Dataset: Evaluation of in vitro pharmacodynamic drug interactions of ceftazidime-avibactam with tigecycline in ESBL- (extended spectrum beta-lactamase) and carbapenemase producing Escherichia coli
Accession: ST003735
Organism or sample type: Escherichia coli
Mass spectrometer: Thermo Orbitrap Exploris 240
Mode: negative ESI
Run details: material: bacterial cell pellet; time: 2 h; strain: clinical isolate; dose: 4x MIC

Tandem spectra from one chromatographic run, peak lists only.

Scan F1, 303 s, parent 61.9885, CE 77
major (>10%): m/z 61.9885
minor (<10%): m/z 45.9935

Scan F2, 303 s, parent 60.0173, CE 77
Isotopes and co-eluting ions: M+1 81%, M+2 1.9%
major (>10%): m/z 60.0173

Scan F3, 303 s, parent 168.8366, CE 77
major (>10%): m/z 168.8366 152.0622 72.0094
minor (<10%): m/z 108.0724

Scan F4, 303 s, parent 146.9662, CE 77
major (>10%): m/z 61.9885
minor (<10%): m/z 45.9935

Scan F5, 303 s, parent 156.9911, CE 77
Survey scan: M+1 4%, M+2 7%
major (>10%): m/z 59.0140
minor (<10%): m/z 79.2008 72.8370 53.4270 43.4235

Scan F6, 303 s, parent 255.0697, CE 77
major (>10%): m/z 61.9884
minor (<10%): m/z 243.8846 57.0659

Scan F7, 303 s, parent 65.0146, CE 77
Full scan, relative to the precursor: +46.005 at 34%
major (>10%): m/z 65.0146
minor (<10%): m/z 51.8938

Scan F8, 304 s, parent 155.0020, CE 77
major (>10%): m/z 52.5132

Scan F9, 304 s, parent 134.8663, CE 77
major (>10%): m/z 134.8656
minor (<10%): m/z 99.9259 46.6463 42.2986 40.5224

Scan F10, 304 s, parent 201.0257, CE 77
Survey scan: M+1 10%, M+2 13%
major (>10%): m/z 59.0139
minor (<10%): m/z 201.0267 157.0363 61.9885

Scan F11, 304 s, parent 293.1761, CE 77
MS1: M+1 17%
major (>10%): m/z 236.1059 221.1546 220.1470
minor (<10%): m/z 259.8359 192.1168 126.0683 90.0946 71.0138

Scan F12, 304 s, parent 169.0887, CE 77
major (>10%): m/z 169.0885 152.0621 108.0723 72.0092

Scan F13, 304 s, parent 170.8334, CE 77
major (>10%): m/z 170.8331 154.0691 153.0653 73.0127
minor (<10%): m/z 133.9515 125.9343 85.1186 72.0090 69.9325

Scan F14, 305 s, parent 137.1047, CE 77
major (>10%): m/z 137.1048
minor (<10%): m/z 90.0959 46.0016

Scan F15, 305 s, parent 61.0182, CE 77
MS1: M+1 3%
major (>10%): m/z 61.0182
minor (<10%): m/z 55.0641

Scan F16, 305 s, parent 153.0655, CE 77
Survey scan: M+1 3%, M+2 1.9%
major (>10%): m/z 153.0661 109.0762 93.7930 76.7734 76.4368 71.6469 62.7962 61.1356 60.3407 59.0617 54.6165

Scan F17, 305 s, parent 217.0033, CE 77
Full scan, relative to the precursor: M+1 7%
major (>10%): m/z 174.9926 59.0140
minor (<10%): m/z 217.0030 83.8732 56.9715

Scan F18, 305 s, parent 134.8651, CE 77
major (>10%): m/z 134.8657
minor (<10%): m/z 102.9431 79.9523

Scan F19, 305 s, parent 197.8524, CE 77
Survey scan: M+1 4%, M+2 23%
major (>10%): m/z 61.9885
minor (<10%): m/z 146.2792 117.0967 56.5255 53.5227 45.9936 45.2358

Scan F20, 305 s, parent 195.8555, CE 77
major (>10%): m/z 61.9885
minor (<10%): m/z 154.9815 120.9027 97.1374 62.1782

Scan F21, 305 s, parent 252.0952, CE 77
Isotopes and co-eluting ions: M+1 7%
major (>10%): m/z 170.0920 153.0655 72.0092
minor (<10%): m/z 241.9903 214.8366 108.0906 92.9347 73.9465 53.0600

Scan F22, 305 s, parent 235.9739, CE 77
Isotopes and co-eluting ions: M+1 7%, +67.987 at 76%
major (>10%): m/z 192.1167 122.9758 59.0139
minor (<10%): m/z 64.0359

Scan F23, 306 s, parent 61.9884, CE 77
major (>10%): m/z 61.9885
minor (<10%): m/z 45.9935

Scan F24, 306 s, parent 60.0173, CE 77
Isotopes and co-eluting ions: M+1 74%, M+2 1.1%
major (>10%): m/z 60.0173

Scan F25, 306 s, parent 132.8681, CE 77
major (>10%): m/z 132.8681
minor (<10%): m/z 79.6751 78.8316 76.9546 55.4410 52.9586 51.1598 48.0855 46.1136

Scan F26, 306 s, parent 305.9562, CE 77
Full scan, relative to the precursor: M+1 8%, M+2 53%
major (>10%): m/z 269.9810 170.0927 153.0647 72.0095 58.0725

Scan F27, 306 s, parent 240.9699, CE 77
major (>10%): m/z 59.0139
minor (<10%): m/z 147.3526 93.8094 77.2436

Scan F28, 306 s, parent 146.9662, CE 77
major (>10%): m/z 61.9885
minor (<10%): m/z 45.9935

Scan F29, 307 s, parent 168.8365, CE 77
major (>10%): m/z 168.8368 152.0620 72.0094

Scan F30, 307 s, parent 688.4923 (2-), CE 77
major (>10%): m/z 255.2332 253.2175
minor (<10%): m/z 500.2009 343.7883

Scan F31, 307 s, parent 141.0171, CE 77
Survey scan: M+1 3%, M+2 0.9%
major (>10%): m/z 59.0140

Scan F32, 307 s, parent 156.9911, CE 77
major (>10%): m/z 59.0140
minor (<10%): m/z 123.3451 77.2569 58.2322 57.2248 54.8381 51.7772 40.2857

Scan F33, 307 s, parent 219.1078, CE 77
major (>10%): m/z 137.1048
minor (<10%): m/z 152.4951 148.3212 136.1648 59.0139

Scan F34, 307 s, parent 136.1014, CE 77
major (>10%): m/z 136.1013
minor (<10%): m/z 100.6601 63.6534 51.1162 49.0656 46.9401 46.6157 42.6504

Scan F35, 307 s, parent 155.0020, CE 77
major (>10%): m/z 117.0334 115.2468 90.9169 80.6303 76.5122 73.0149 56.5888

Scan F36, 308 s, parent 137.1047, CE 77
major (>10%): m/z 137.1048
minor (<10%): m/z 90.0956 88.0801

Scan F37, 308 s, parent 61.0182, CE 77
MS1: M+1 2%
major (>10%): m/z 61.0182

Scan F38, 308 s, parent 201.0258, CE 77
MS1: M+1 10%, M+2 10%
major (>10%): m/z 59.0139
minor (<10%): m/z 201.0257 157.0361 61.9886

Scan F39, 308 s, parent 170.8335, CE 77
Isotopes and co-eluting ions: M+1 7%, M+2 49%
major (>10%): m/z 170.8336 154.0696
minor (<10%): m/z 73.0128

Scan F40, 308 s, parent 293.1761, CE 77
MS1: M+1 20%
major (>10%): m/z 236.1056 221.1549 220.1472 192.1156
minor (<10%): m/z 293.1788 138.1423 71.0140

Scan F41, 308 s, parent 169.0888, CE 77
major (>10%): m/z 152.0626 72.0094 57.0351

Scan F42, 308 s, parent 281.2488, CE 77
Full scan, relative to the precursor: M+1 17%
major (>10%): m/z 281.2489
minor (<10%): m/z 137.1052

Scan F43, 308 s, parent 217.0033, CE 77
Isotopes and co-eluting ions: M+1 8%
major (>10%): m/z 174.9930 59.0139
minor (<10%): m/z 217.0042 145.4960

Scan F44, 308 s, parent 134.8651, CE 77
major (>10%): m/z 134.8656
minor (<10%): m/z 93.4698 83.7859 62.4930 51.6711 51.1984 42.8307 42.0964

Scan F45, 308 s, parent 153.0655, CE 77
major (>10%): m/z 153.0661 89.3488 76.9603 73.9975 60.8334 59.6835 59.3485 56.5428 53.6143 49.6978 47.6904

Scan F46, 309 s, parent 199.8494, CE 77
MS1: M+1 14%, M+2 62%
major (>10%): m/z 61.9885
minor (<10%): m/z 117.5698 109.8170 47.7617 45.0695

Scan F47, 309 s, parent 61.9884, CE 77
major (>10%): m/z 61.9885
minor (<10%): m/z 45.9936

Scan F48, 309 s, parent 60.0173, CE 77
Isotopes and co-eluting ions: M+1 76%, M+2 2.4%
major (>10%): m/z 60.0173

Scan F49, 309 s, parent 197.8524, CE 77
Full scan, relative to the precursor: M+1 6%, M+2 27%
major (>10%): m/z 61.9885
minor (<10%): m/z 197.8522 145.1866 134.1304 45.9937

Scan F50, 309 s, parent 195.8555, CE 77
major (>10%): m/z 61.9885
minor (<10%): m/z 135.3904 89.4398 65.2191 56.9388 55.6650 53.8571 45.9936

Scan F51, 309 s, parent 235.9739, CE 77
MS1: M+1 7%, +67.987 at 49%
major (>10%): m/z 192.1157 177.0921 172.9359 59.0140
